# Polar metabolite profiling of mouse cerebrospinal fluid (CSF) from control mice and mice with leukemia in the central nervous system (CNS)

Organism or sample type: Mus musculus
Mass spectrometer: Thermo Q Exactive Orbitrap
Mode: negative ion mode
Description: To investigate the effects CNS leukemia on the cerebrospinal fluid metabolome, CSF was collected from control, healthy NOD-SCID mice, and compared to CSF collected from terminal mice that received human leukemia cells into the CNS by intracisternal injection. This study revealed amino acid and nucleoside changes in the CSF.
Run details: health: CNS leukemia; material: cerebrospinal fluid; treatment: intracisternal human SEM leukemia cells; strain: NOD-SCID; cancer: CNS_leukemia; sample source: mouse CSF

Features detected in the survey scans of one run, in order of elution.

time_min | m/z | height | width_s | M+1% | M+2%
7.45 | 237.125 | 6.3e5 | 17 | - | -
7.45 | 85.030 | 5.6e6 | 9 | - | -
7.45 | 159.030 | 4.1e6 | 17 | - | -
7.45 | 169.992 | 3.4e6 | 30 | - | -
7.45 | 138.986 | 2.8e6 | 17 | - | -
7.45 | 160.025 | 2.8e6 | 22 | - | -
7.45 | 192.088 | 1.9e6 | 13 | - | -
7.45 | 132.030 | 1.7e6 | 21 | - | -
7.45 | 503.049 | 1.4e6 | 8 | - | -
7.45 | 246.062 | 1.2e6 | 27 | - | -
7.45 | 201.052 | 1.2e6 | 16 | - | -
7.45 | 216.051 | 1.2e6 | 21 | - | -
7.45 | 139.040 | 1.1e6 | 14 | - | -
7.45 | 118.051 | 9.6e5 | 14 | - | -
7.45 | 242.144 | 9.3e5 | 8 | - | -
7.45 | 131.024 | 9.0e5 | 8 | - | -
7.45 | 223.025 | 8.4e5 | 20 | - | -
7.45 | 232.083 | 8.3e5 | 13 | - | -
7.45 | 168.030 | 8.3e5 | 21 | - | -
7.45 | 114.020 | 8.2e5 | 14 | - | -
7.45 | 374.073 | 7.7e5 | 7 | - | -
7.45 | 183.041 | 7.2e5 | 9 | - | -
7.45 | 218.067 | 7.2e5 | 16 | - | -
7.45 | 320.063 | 7.2e5 | 17 | - | -
7.45 | 222.062 | 6.9e5 | 9 | - | -
7.45 | 454.009 | 6.8e5 | 13 | - | -
7.45 | 227.068 | 6.6e5 | 9 | - | -
7.45 | 439.074 | 6.4e5 | 16 | - | -
7.45 | 226.036 | 4.9e5 | 6 | - | -
7.47 | 398.957 | 1.8e6 | 5 | - | -
7.47 | 598.994 | 1.2e6 | 6 | - | -
7.47 | 335.044 | 1.0e6 | 9 | - | -
7.47 | 335.017 | 7.6e5 | 5 | - | -
7.47 | 464.121 | 6.5e5 | 6 | - | -
7.48 | 201.041 | 5.2e6 | 30 | - | -
7.48 | 181.992 | 4.1e6 | 40 | - | -
7.48 | 291.036 | 3.9e6 | 19 | - | -
7.48 | 343.068 | 2.2e6 | 22 | - | -
7.48 | 120.061 | 1.9e6 | 9 | - | -
7.48 | 347.063 | 1.8e6 | 25 | - | -
7.48 | 200.057 | 1.7e6 | 16 | - | -
7.48 | 196.025 | 1.5e6 | 8 | - | -
7.48 | 130.999 | 1.5e6 | 17 | - | -
7.48 | 460.078 | 1.4e6 | 10 | - | -
7.48 | 393.068 | 1.4e6 | 11 | - | -
7.48 | 435.079 | 1.3e6 | 17 | - | -
7.48 | 212.114 | 1.2e6 | 13 | - | -
7.48 | 458.903 | 1.1e6 | 11 | - | -
7.48 | 266.060 | 1.1e6 | 12 | - | -
7.48 | 148.994 | 8.9e5 | 11 | - | -
7.48 | 371.063 | 8.6e5 | 19 | - | -
7.48 | 315.036 | 8.5e5 | 14 | - | -
7.48 | 173.046 | 8.3e5 | 38 | - | -
7.48 | 234.098 | 7.0e5 | 16 | - | -
7.48 | 311.041 | 7.0e5 | 5 | - | -
7.48 | 167.035 | 5.7e5 | 9 | - | -
7.48 | 251.041 | 5.6e5 | 9 | - | -
7.50 | 461.075 | 5.3e6 | 9 | 17 | -
7.50 | 247.046 | 5.3e6 | 26 | 12 | -
7.50 | 345.047 | 3.6e6 | 21 | - | -
7.50 | 453.090 | 3.2e6 | 13 | - | -
7.50 | 431.064 | 2.9e6 | 15 | - | -
7.50 | 375.058 | 2.6e6 | 17 | - | -
7.50 | 423.079 | 2.4e6 | 14 | - | -
7.50 | 373.079 | 2.2e6 | 16 | - | -
7.50 | 299.041 | 1.6e6 | 19 | - | -
7.50 | 327.036 | 1.4e6 | 11 | - | -
7.50 | 387.059 | 1.4e6 | 22 | - | -
7.50 | 321.047 | 1.3e6 | 21 | - | -
7.51 | 162.041 | 5.9e6 | 29 | - | -
7.51 | 151.061 | 5.8e6 | 16 | - | -
7.51 | 165.041 | 4.8e6 | 17 | - | -
7.51 | 239.020 | 3.6e6 | 21 | - | -
7.51 | 219.051 | 3.3e6 | 25 | - | -
7.51 | 141.019 | 3.2e6 | 24 | - | -
7.51 | 243.051 | 3.2e6 | 12 | - | -
7.51 | 162.023 | 2.6e6 | 22 | - | -
7.51 | 264.073 | 2.5e6 | 25 | - | -
7.51 | 122.071 | 2.3e6 | 16 | - | -
7.51 | 153.019 | 2.3e6 | 25 | - | -
7.51 | 263.066 | 2.1e6 | 15 | - | -
7.51 | 245.078 | 2.1e6 | 11 | - | -
7.51 | 380.987 | 1.9e6 | 47 | - | -
7.51 | 121.064 | 1.4e6 | 17 | - | -
7.51 | 272.041 | 1.3e6 | 12 | - | -
7.51 | 286.057 | 1.2e6 | 25 | - | -
7.51 | 321.083 | 1.1e6 | 17 | - | -
7.51 | 220.046 | 1.0e6 | 16 | - | -
7.51 | 335.099 | 1.0e6 | 11 | - | -
7.51 | 288.073 | 1.0e6 | 10 | - | -
7.51 | 108.046 | 9.7e5 | 11 | - | -
7.51 | 425.095 | 9.0e5 | 11 | - | -
7.51 | 137.024 | 8.8e5 | 14 | - | -
7.51 | 279.072 | 8.7e5 | 24 | - | -
7.51 | 127.040 | 8.3e5 | 30 | - | -
7.51 | 346.079 | 7.8e5 | 9 | - | -
7.51 | 302.052 | 7.4e5 | 14 | - | -
7.51 | 388.089 | 6.9e5 | 11 | - | -
7.51 | 264.109 | 6.2e5 | 8 | - | -
7.51 | 290.052 | 6.2e5 | 9 | - | -
